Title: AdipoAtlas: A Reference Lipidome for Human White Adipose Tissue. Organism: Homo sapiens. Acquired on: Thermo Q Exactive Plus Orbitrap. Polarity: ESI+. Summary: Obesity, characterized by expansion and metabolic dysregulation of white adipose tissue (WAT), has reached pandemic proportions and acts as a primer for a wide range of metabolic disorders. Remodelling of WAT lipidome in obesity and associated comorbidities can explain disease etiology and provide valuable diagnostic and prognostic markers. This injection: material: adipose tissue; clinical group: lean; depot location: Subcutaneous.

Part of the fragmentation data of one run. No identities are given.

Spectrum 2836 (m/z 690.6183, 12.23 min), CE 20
(57.034,227)
(59.050,999)
(71.076,719)
(71.080,282)
(87.045,176)
(99.081,123)
(115.076,237)
(117.091,683)
(129.102,470)
(171.138,211)
(175.133,367)
(233.175,215)
(393.348,456)
(394.350,674)
(411.359,368)
(412.359,389)
(490.396,228)
(518.430,135)

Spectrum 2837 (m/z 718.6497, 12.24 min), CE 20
(57.034,188)
(59.050,999)
(60.053,46)
(87.045,134)
(99.081,90)
(101.097,125)
(108.086,101)
(115.076,230)
(117.091,537)
(157.122,58)
(159.138,38)
(166.128,40)
(175.133,301)
(184.074,88)
(233.175,234)
(262.197,52)
(291.216,73)
(577.519,48)

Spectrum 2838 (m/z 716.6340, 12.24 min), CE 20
(57.034,120)
(59.050,667)
(87.045,136)
(89.060,177)
(101.060,999)
(101.097,105)
(103.076,97)
(115.076,146)
(117.091,500)
(133.086,209)
(175.133,245)
(177.112,124)
(233.175,172)
(433.333,98)
(434.337,77)
(516.413,291)
(522.458,99)
(544.443,144)

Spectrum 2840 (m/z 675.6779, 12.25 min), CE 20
(57.034,156)
(59.050,999)
(60.053,79)
(87.045,121)
(89.061,55)
(99.081,54)
(101.097,91)
(115.076,216)
(115.087,182)
(117.091,662)
(118.095,67)
(175.133,358)
(176.137,65)
(233.175,123)
(265.253,46)
(291.217,53)
(379.332,200)
(397.344,106)

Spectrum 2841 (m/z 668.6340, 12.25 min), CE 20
(57.035,211)
(59.050,999)
(87.045,280)
(108.086,144)
(115.076,210)
(117.091,652)
(133.086,281)
(175.133,406)
(199.133,490)
(213.833,148)
(215.128,235)
(227.201,143)
(230.970,132)
(233.175,257)
(339.291,217)
(369.339,169)
(633.583,245)
(668.625,153)

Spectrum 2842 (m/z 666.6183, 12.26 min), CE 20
(57.034,95)
(59.050,999)
(87.045,114)
(89.060,87)
(99.081,70)
(115.076,172)
(117.091,815)
(118.095,104)
(175.133,375)
(176.137,80)
(233.174,230)
(291.217,66)
(497.275,153)
(498.274,78)
(553.337,180)
(554.338,366)
(609.398,111)
(610.403,445)

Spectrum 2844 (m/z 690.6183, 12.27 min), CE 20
(57.034,182)
(59.050,999)
(73.029,95)
(87.045,148)
(99.081,88)
(101.097,99)
(115.076,165)
(117.091,575)
(129.103,365)
(133.086,131)
(157.122,95)
(175.133,333)
(233.175,270)
(393.348,511)
(394.352,617)
(411.356,143)
(412.361,219)
(490.395,150)

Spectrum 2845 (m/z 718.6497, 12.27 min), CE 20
(57.034,167)
(59.050,999)
(71.075,246)
(71.080,138)
(71.082,63)
(87.045,115)
(99.081,91)
(101.097,100)
(108.086,122)
(115.076,215)
(117.091,518)
(137.107,62)
(157.123,90)
(175.133,349)
(184.074,82)
(233.175,261)
(291.217,62)
(577.521,58)

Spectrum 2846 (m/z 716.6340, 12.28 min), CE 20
(59.050,727)
(89.060,156)
(101.060,999)
(115.076,119)
(117.091,512)
(131.088,91)
(133.086,149)
(175.133,153)
(233.175,279)
(434.333,88)
(462.366,98)
(488.382,104)
(493.427,77)
(494.428,139)
(515.409,92)
(516.411,439)
(522.458,122)
(544.443,358)

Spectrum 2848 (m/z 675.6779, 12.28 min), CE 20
(57.034,148)
(59.050,999)
(87.044,84)
(99.081,87)
(101.097,59)
(115.076,170)
(115.087,133)
(117.091,621)
(118.095,86)
(157.122,73)
(175.133,374)
(176.137,73)
(233.175,273)
(291.217,96)
(379.332,248)
(393.348,75)
(397.344,120)
(660.171,51)

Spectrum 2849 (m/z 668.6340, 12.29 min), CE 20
(57.035,166)
(59.050,999)
(73.029,143)
(87.045,274)
(108.087,168)
(115.076,220)
(117.092,601)
(175.133,269)
(199.133,311)
(215.128,217)
(233.175,285)
(291.217,108)
(311.294,163)
(339.290,139)
(369.339,137)
(618.475,120)
(633.585,155)
(668.629,161)

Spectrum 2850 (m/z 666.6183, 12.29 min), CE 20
(57.034,143)
(59.050,999)
(60.053,59)
(87.045,54)
(101.096,103)
(115.076,149)
(117.091,700)
(137.107,46)
(175.133,321)
(176.137,63)
(233.175,127)
(311.293,73)
(497.275,112)
(498.274,149)
(553.333,238)
(554.339,343)
(609.394,120)
(610.402,357)

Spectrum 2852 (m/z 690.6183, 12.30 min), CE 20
(57.034,186)
(59.050,999)
(73.029,98)
(87.045,144)
(108.086,128)
(115.076,139)
(117.091,514)
(129.103,374)
(133.086,108)
(171.138,175)
(175.133,348)
(233.174,197)
(393.347,446)
(394.352,662)
(411.359,198)
(412.357,266)
(462.364,97)
(490.396,126)

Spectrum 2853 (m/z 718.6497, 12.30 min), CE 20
(57.035,182)
(59.050,999)
(60.053,30)
(87.045,82)
(89.060,31)
(99.081,101)
(101.097,68)
(108.086,83)
(115.076,186)
(117.091,517)
(157.123,64)
(166.128,37)
(175.133,273)
(184.073,82)
(233.175,254)
(234.179,32)
(291.217,103)
(577.520,88)

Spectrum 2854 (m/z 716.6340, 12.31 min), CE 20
(57.034,111)
(59.050,537)
(71.078,941)
(87.045,102)
(89.060,140)
(101.060,999)
(117.091,462)
(133.086,184)
(175.132,270)
(177.112,189)
(179.144,123)
(233.176,186)
(434.334,172)
(494.429,208)
(515.409,188)
(516.411,450)
(522.462,146)
(544.441,334)

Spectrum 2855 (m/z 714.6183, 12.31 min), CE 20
(57.034,201)
(59.050,999)
(73.029,228)
(113.035,149)
(115.076,238)
(117.092,507)
(129.831,155)
(133.086,165)
(146.881,156)
(166.029,133)
(175.133,522)
(255.233,185)
(358.900,172)
(440.380,163)
(441.319,186)
(551.497,165)

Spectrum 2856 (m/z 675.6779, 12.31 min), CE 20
(57.035,136)
(59.050,999)
(87.045,51)
(89.060,50)
(99.081,63)
(101.097,97)
(108.087,83)
(115.076,162)
(115.087,118)
(117.091,652)
(118.095,103)
(133.086,59)
(157.123,67)
(175.133,376)
(233.175,283)
(291.216,69)
(379.330,298)
(397.343,133)

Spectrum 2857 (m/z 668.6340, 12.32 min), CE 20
(57.034,215)
(59.050,999)
(87.045,128)
(115.075,140)
(117.083,109)
(117.091,370)
(133.086,127)
(175.133,274)
(186.871,101)
(199.133,439)
(215.129,205)
(233.175,242)
(257.858,142)
(270.756,106)
(283.264,157)
(339.291,112)

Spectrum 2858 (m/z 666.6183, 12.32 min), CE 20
(57.035,70)
(59.050,999)
(60.053,50)
(87.045,62)
(89.060,57)
(115.076,155)
(117.091,613)
(118.095,100)
(133.086,68)
(175.133,366)
(233.174,192)
(234.177,51)
(497.274,112)
(498.275,106)
(553.336,254)
(554.340,335)
(609.398,69)
(610.403,304)

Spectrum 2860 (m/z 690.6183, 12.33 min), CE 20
(57.034,118)
(59.050,999)
(73.029,113)
(87.045,190)
(89.060,123)
(115.076,191)
(117.091,527)
(129.102,441)
(133.086,143)
(171.138,214)
(175.133,302)
(184.073,98)
(233.175,260)
(393.348,537)
(394.351,721)
(411.357,268)
(412.361,285)
(434.334,89)

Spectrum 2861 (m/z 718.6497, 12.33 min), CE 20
(57.034,176)
(59.050,999)
(87.045,115)
(99.081,79)
(101.060,36)
(101.097,128)
(108.086,105)
(115.076,226)
(117.091,526)
(157.123,64)
(166.128,47)
(175.133,312)
(184.074,78)
(195.149,44)
(233.175,227)
(291.217,91)
(407.297,46)
(577.517,36)

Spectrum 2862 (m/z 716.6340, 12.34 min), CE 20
(59.050,703)
(89.061,155)
(101.060,999)
(115.076,118)
(117.091,459)
(133.086,133)
(175.133,248)
(233.175,179)
(433.330,146)
(434.333,142)
(462.362,124)
(488.381,152)
(494.431,202)
(515.411,191)
(516.411,426)
(522.461,164)
(543.441,117)
(544.444,333)

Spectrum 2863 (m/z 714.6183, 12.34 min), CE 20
(57.034,117)
(59.050,347)
(71.077,999)
(87.045,66)
(101.060,194)
(115.076,110)
(117.091,155)
(175.133,84)
(187.974,65)
(233.174,104)
(291.216,73)
(441.324,62)
(541.228,59)
(551.506,84)

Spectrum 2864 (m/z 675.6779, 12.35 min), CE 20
(57.034,108)
(59.050,999)
(60.053,53)
(87.045,72)
(101.097,71)
(115.076,166)
(115.087,179)
(117.091,690)
(118.095,92)
(133.086,72)
(175.133,406)
(176.137,91)
(177.113,56)
(233.176,203)
(291.217,109)
(379.331,217)
(393.346,57)
(397.344,105)

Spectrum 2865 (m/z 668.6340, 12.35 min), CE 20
(57.034,147)
(59.050,999)
(101.097,164)
(115.076,221)
(117.092,504)
(118.095,123)
(175.133,403)
(175.804,113)
(199.133,495)
(204.815,119)
(215.130,256)
(233.175,320)
(259.872,135)
(348.137,131)
(624.178,168)

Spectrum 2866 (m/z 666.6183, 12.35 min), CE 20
(57.034,80)
(59.050,999)
(87.045,75)
(89.060,80)
(99.081,57)
(115.076,137)
(117.091,612)
(118.095,77)
(175.133,358)
(233.175,121)
(311.295,82)
(369.334,58)
(497.271,131)
(498.277,125)
(553.338,186)
(554.338,333)
(609.397,94)
(610.402,270)

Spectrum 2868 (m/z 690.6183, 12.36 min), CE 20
(57.034,125)
(59.050,999)
(73.029,123)
(87.045,157)
(89.060,156)
(99.081,122)
(101.097,134)
(108.086,141)
(115.076,231)
(117.091,541)
(129.103,481)
(171.138,245)
(175.133,296)
(233.175,299)
(393.348,510)
(394.351,644)
(411.356,287)
(412.360,410)

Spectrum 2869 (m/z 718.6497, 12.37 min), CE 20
(57.034,178)
(59.050,999)
(87.045,96)
(99.081,95)
(101.097,96)
(108.086,75)
(115.076,194)
(117.091,547)
(137.107,58)
(157.123,63)
(166.128,52)
(175.133,252)
(184.074,87)
(195.149,44)
(233.175,240)
(291.217,57)
(407.299,40)
(577.517,64)

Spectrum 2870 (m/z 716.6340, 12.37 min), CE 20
(59.050,826)
(89.060,169)
(101.060,999)
(115.076,103)
(117.091,381)
(133.086,165)
(175.133,197)
(177.112,138)
(233.175,171)
(433.332,98)
(434.335,108)
(466.398,106)
(487.379,98)
(494.428,174)
(515.407,137)
(516.409,354)
(522.461,128)
(544.439,301)

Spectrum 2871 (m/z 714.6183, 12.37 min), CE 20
(57.035,216)
(59.050,999)
(60.020,133)
(101.060,415)
(115.076,153)
(117.091,807)
(151.147,171)
(175.133,331)
(233.175,287)
(283.263,199)
(524.467,216)
(551.502,195)
